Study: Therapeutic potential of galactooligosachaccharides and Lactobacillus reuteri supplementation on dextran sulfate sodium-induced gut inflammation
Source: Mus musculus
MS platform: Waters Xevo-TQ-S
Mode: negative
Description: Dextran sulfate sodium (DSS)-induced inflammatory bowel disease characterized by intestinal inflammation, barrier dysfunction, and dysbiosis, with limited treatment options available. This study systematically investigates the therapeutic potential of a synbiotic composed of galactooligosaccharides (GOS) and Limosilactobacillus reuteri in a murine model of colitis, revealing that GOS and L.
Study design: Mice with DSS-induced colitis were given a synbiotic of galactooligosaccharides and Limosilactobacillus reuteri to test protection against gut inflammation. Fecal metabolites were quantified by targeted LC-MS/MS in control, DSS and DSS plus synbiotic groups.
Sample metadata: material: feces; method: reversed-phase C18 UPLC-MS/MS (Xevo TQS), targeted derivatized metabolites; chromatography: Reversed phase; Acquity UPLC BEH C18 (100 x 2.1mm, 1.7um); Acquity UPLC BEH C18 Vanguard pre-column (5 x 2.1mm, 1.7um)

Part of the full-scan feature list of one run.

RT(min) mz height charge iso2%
0.58 123.820 1.3e5 - -
0.61 123.820 5.9e4 - -
0.63 179.900 5.5e4 - -
0.69 179.900 1.5e4 - -
0.77 179.900 1.3e4 - -
0.77 123.820 5.9e3 - -
0.84 179.900 4.6e3 - -
0.92 179.900 1.0e4 - -
1.03 179.900 1.9e4 - -
1.04 123.820 2.6e3 - -
1.16 299.000 2.3e4 - -
1.17 251.000 5.3e4 - -
1.18 299.000 3.9e4 - -
1.19 123.820 6.7e3 - -
1.23 179.900 8.9e4 - -
1.24 251.000 3.8e3 - -
1.33 299.000 3.7e3 - -
1.44 251.000 3.9e3 - -
1.51 299.000 5.0e4 - -
1.54 179.900 1.0e5 - -
1.57 299.000 2.1e4 - -
1.63 251.000 8.4e3 - -
1.64 330.000 4.8e3 - -
1.73 299.000 4.5e4 - -
1.82 330.000 7.8e4 - -
2.04 251.000 1.8e2 - -
2.05 123.820 2.0e2 - -
